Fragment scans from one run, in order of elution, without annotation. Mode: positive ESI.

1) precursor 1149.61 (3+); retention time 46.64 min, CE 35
strong, >50%: m/z 1552.155
medium, 15-50%: m/z 1981.121, 1466.387, 1465.712, 1457.264, 924.825
weak, <15%: m/z 1841.930, 1598.719, 1542.953, 1457.890

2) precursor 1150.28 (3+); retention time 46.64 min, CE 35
strong, >50%: m/z 1931.009, 1553.069, 1552.300, 1466.826
medium, 15-50%: m/z 1466.193, 924.775
weak, <15%: m/z 1599.870, 1543.335, 1467.452, 1452.667

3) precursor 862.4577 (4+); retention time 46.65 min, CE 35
strong, >50%: m/z 1945.363, 1035.302, 1029.636
medium, 15-50%: m/z 1930.642, 997.418, 925.340, 845.093, 805.617, 803.246, 801.715

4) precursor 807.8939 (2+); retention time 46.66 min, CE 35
strong, >50%: m/z 1074.589, 1002.492
medium, 15-50%: m/z 613.414, 541.344, 523.476
weak, <15%: m/z 1196.638, 1172.573, 1075.492, 790.014, 742.736

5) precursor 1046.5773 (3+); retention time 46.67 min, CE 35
strong, >50%: m/z 1176.475, 1031.973, 1004.400, 998.304, 895.131
medium, 15-50%: m/z 1913.183, 1325.010, 1035.277, 989.571, 988.959

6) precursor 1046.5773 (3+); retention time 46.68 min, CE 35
strong, >50%: m/z 1930.013, 1333.725, 1176.878, 998.262, 988.963, 895.388
medium, 15-50%: m/z 1035.327, 1032.763, 1031.834, 999.144

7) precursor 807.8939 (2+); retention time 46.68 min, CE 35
strong, >50%: m/z 1074.575, 1003.593, 1002.436, 613.273
medium, 15-50%: m/z 1173.732, 1076.687, 1075.685, 874.874, 614.482, 523.382

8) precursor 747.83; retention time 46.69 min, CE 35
strong, >50%: m/z 690.209, 683.304, 591.312
medium, 15-50%: m/z 733.708, 728.120, 684.525, 674.857, 665.430, 634.155, 527.341

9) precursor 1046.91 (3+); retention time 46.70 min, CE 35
strong, >50%: m/z 1997.331, 1971.313, 1919.244, 998.284
medium, 15-50%: m/z 1176.600, 1168.443, 1159.169, 1031.967, 1004.833, 989.213

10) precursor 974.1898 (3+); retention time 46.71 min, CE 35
strong, >50%: m/z 1203.811, 1203.191
medium, 15-50%: m/z 924.677
weak, <15%: m/z 1971.499, 1318.391, 1267.699, 1258.898, 1073.426, 915.984, 498.193

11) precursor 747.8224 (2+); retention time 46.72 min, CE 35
strong, >50%: m/z 1379.190, 904.197, 735.009
medium, 15-50%: m/z 877.071, 828.746, 824.424, 807.433, 730.048, 729.286, 591.374

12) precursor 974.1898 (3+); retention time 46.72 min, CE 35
strong, >50%: m/z 1203.266
medium, 15-50%: m/z 1978.402, 1948.467, 924.678
weak, <15%: m/z 1969.060, 1267.708, 1137.907, 1073.185, 915.778, 815.130

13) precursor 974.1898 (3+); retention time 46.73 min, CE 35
strong, >50%: m/z 1203.459
medium, 15-50%: m/z 1204.258
weak, <15%: m/z 1318.392, 1268.421, 1267.684, 1073.483, 924.790, 516.265

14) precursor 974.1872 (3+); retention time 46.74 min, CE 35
strong, >50%: m/z 1203.244
weak, <15%: m/z 1978.691, 1318.248, 1267.647, 1073.513, 924.584, 498.232

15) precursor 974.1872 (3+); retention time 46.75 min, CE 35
strong, >50%: m/z 1203.536
medium, 15-50%: m/z 1204.312
weak, <15%: m/z 1992.636, 1318.341, 1268.396, 1267.633, 1266.536, 1073.493, 925.239, 924.582

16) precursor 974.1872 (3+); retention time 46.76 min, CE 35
strong, >50%: m/z 1203.436
medium, 15-50%: m/z 1989.008, 1934.980
weak, <15%: m/z 1922.843, 1908.596, 1858.415, 1318.510, 1268.417, 1073.483, 924.823

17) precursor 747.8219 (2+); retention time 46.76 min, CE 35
strong, >50%: m/z 1379.371, 904.103
medium, 15-50%: m/z 1051.296, 916.388, 863.615, 791.378, 784.020, 729.142, 695.934, 690.080

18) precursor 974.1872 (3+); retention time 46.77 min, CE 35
strong, >50%: m/z 1204.329, 1203.587
medium, 15-50%: m/z 1996.392, 925.008
weak, <15%: m/z 1911.835, 1319.341, 1268.712, 1267.934, 1259.258, 1074.618

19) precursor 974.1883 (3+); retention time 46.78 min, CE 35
strong, >50%: m/z 1203.379
medium, 15-50%: m/z 924.715
weak, <15%: m/z 1931.652, 1903.843, 1318.582, 1268.312, 1267.652, 1266.442, 1073.456, 916.942

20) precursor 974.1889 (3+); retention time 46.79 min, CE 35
strong, >50%: m/z 1203.472
medium, 15-50%: m/z 1204.264
weak, <15%: m/z 1319.225, 1318.488, 1267.976, 1259.149, 1073.491, 925.238, 924.474, 516.237

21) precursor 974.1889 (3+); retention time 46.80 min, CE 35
strong, >50%: m/z 1203.263
medium, 15-50%: m/z 1267.803
weak, <15%: m/z 1318.216, 1073.524, 924.682

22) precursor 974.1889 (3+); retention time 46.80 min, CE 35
strong, >50%: m/z 1204.395, 1203.480
weak, <15%: m/z 1318.817, 1268.424, 1267.554, 1074.494, 1073.498, 925.078, 924.467, 498.289

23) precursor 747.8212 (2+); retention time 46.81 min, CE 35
strong, >50%: m/z 1379.327
medium, 15-50%: m/z 1380.409, 1051.256, 904.283, 791.380, 690.228, 591.239
weak, <15%: m/z 916.362, 704.434, 674.612

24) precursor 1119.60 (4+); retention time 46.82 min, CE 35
strong, >50%: m/z 1982.278, 1969.135, 1460.828, 1203.569, 1073.562, 891.787
medium, 15-50%: m/z 1396.557, 1375.118, 1318.118, 1204.253

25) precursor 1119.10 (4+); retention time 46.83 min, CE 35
strong, >50%: m/z 1934.847, 1461.427, 1318.458, 1203.457
medium, 15-50%: m/z 1955.280, 1943.354, 1432.637, 1073.402, 1034.571, 827.105

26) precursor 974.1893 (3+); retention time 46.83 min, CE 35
strong, >50%: m/z 1204.352, 1203.545
medium, 15-50%: m/z 1318.812, 925.205
weak, <15%: m/z 1976.615, 1855.986, 1814.285, 1268.442, 1259.106, 1073.506

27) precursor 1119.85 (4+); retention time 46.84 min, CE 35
strong, >50%: m/z 1461.029, 1318.509, 1204.292, 1203.479, 1073.455
medium, 15-50%: m/z 1994.826, 1526.835, 1319.401, 1047.941, 891.784

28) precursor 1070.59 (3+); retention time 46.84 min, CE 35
strong, >50%: m/z 1984.784, 1939.162, 1360.426, 1319.641, 1212.004, 1168.321, 1059.069, 1046.813, 1041.052, 895.096

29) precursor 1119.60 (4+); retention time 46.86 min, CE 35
strong, >50%: m/z 1203.557
medium, 15-50%: m/z 1990.943, 1970.335, 1950.014, 1461.721, 1319.005, 1318.259, 1204.514, 1073.429, 776.684

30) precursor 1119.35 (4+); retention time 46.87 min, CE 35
strong, >50%: m/z 1461.572, 1203.398, 1073.499
medium, 15-50%: m/z 1526.945, 1460.815, 1396.667, 1318.867, 1318.229, 891.689, 776.505

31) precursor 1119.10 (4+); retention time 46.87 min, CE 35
strong, >50%: m/z 1988.347, 1318.475, 1203.430
medium, 15-50%: m/z 1997.358, 1526.795, 1461.450, 1460.828, 1396.198, 1073.565, 1047.735

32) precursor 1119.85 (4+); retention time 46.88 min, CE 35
strong, >50%: m/z 1964.122, 1897.267, 1318.451, 1203.507, 1073.349
medium, 15-50%: m/z 1866.722, 1526.989, 1461.140, 1319.362, 1204.599

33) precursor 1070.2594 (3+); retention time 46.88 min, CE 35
strong, >50%: m/z 1986.094, 1918.604, 1212.014, 1047.130, 1041.207
medium, 15-50%: m/z 1885.594, 1169.384, 1153.006, 1055.735, 1054.735

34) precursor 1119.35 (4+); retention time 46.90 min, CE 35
strong, >50%: m/z 1318.229, 1203.441
medium, 15-50%: m/z 1527.347, 1526.578, 1461.472, 1432.606, 1375.024, 1319.001, 1247.790, 1073.631

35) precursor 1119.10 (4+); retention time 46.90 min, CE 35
strong, >50%: m/z 1989.937, 1986.172, 1903.145, 1461.433, 1460.726, 1318.501, 1203.753
medium, 15-50%: m/z 1526.457, 1319.429, 1073.452

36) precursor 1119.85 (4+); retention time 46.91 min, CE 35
strong, >50%: m/z 1995.316, 1203.550
medium, 15-50%: m/z 1526.931, 1461.887, 1461.153, 1319.328, 1318.634, 1204.198, 1073.623, 891.795

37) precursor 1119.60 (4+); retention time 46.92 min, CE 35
strong, >50%: m/z 1461.081, 1318.536, 1203.457, 1073.460
medium, 15-50%: m/z 1979.084, 1527.340, 1526.509, 1462.044, 1247.990, 863.361

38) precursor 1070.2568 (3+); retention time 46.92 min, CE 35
strong, >50%: m/z 1988.196, 1360.890, 1334.420, 1333.522, 1212.538, 1058.870, 1047.605, 1046.871, 1041.064
medium, 15-50%: m/z 1140.049

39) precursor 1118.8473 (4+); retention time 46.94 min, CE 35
strong, >50%: m/z 1526.631, 1460.871, 1318.524, 1203.541, 1073.534
medium, 15-50%: m/z 1988.335, 1375.128, 1268.011, 891.850, 776.679

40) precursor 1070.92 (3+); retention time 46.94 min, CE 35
strong, >50%: m/z 1917.181, 1055.576, 1046.979
medium, 15-50%: m/z 1998.303, 1988.889, 1971.510, 1746.619, 1360.767, 1325.309, 1246.664

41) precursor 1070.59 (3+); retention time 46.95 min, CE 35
strong, >50%: m/z 1944.515, 1325.370, 1041.432
medium, 15-50%: m/z 1319.906, 1212.555, 1211.753, 1168.322, 1054.976, 1046.986, 1040.771

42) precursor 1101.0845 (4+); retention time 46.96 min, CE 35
strong, >50%: m/z 994.373
medium, 15-50%: m/z 1433.953, 1426.647, 1425.620, 1329.553, 1323.668, 1119.681, 1079.086, 1025.840, 997.669

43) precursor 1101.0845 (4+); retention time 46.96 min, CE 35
strong, >50%: m/z 1987.192, 1963.674, 1329.544, 1324.397, 1079.248, 1025.628, 997.546, 994.903, 993.926, 976.270

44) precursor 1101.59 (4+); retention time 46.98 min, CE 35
strong, >50%: m/z 1025.884, 994.480
medium, 15-50%: m/z 1434.369, 1330.171, 1329.292, 1324.105, 1119.797, 1079.442, 997.608, 975.937

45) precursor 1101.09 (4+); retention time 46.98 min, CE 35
strong, >50%: m/z 994.365, 956.691
medium, 15-50%: m/z 1949.984, 1425.915, 1119.660, 1089.075, 1062.379, 1026.106, 997.406, 975.990

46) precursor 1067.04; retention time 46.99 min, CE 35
strong, >50%: m/z 1044.104, 1038.451, 1023.225, 1014.346, 1006.551, 993.053
medium, 15-50%: m/z 1021.989, 1005.171, 986.693, 985.087

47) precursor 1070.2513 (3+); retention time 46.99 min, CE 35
strong, >50%: m/z 1977.447
medium, 15-50%: m/z 1989.611, 1211.966, 1047.212
weak, <15%: m/z 1849.360, 1847.046, 1333.773, 1168.483, 1143.328, 1041.156

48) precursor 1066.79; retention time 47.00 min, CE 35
strong, >50%: m/z 1023.025, 1004.886
medium, 15-50%: m/z 1023.644, 1014.403, 1006.036, 975.725, 963.055, 936.271, 927.816, 884.916

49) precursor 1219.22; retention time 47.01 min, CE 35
strong, >50%: m/z 1169.244, 1158.929, 1148.932, 1134.527
medium, 15-50%: m/z 1173.548, 1159.653, 1146.317, 1132.270, 1124.567, 940.538

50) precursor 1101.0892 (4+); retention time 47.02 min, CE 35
strong, >50%: m/z 1329.943, 1026.048, 994.587
medium, 15-50%: m/z 1962.245, 1928.460, 1324.699, 1323.663, 1119.622, 1089.097, 997.469

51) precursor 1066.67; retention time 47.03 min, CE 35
strong, >50%: m/z 1005.229, 983.691, 962.540
medium, 15-50%: m/z 1029.714, 1027.747, 1027.056, 1007.501, 1002.850, 939.479, 937.079

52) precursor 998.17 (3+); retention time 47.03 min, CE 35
strong, >50%: m/z 1160.874, 954.554
medium, 15-50%: m/z 1994.329, 1970.747, 1970.119, 1925.135, 1395.420, 1331.420, 930.566
weak, <15%: m/z 948.658

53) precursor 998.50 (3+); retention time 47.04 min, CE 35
strong, >50%: m/z 1999.318, 1160.830, 954.577
medium, 15-50%: m/z 1969.189, 1396.355, 1332.219, 1331.267, 1161.777, 948.594, 930.811

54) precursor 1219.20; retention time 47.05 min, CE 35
strong, >50%: m/z 1173.539, 1169.054, 1158.799, 1148.801, 1134.765, 1124.539
medium, 15-50%: m/z 1185.627, 1131.960, 1092.351, 985.855

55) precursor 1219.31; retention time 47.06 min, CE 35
strong, >50%: m/z 1159.382, 1135.005, 1124.485
medium, 15-50%: m/z 1173.751, 1169.436, 1154.901, 1148.964, 986.471, 849.469
weak, <15%: m/z 895.067

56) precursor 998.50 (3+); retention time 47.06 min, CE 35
strong, >50%: m/z 1161.211, 954.524
medium, 15-50%: m/z 1395.475, 1331.428, 1275.311, 1160.601, 930.711, 672.349
weak, <15%: m/z 1354.882, 931.401

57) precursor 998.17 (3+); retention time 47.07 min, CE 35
strong, >50%: m/z 1160.884, 954.531
medium, 15-50%: m/z 1331.392, 1274.803, 930.806, 672.366
weak, <15%: m/z 1978.295, 949.174, 948.330, 916.644

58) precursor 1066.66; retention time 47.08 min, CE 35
strong, >50%: m/z 1042.092, 996.060, 992.940
medium, 15-50%: m/z 1043.717, 978.732, 941.015, 931.206, 868.355
weak, <15%: m/z 980.573, 816.838

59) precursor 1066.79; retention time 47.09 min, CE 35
strong, >50%: m/z 1015.121, 1014.440, 1003.438, 992.822, 984.003
medium, 15-50%: m/z 1044.551, 1005.173, 985.535, 981.931, 965.042

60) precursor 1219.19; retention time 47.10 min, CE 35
strong, >50%: m/z 1169.138, 1158.910, 1148.895, 1134.579, 1124.567
medium, 15-50%: m/z 1173.519, 1156.472, 1135.285, 1130.830, 940.898

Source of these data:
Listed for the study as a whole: food metagenome, blank sample
Acquired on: LTQ-FT (Thermo Fisher Scientific)
Run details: organism: food metagenome; food: Pork sausage Vienna
Title: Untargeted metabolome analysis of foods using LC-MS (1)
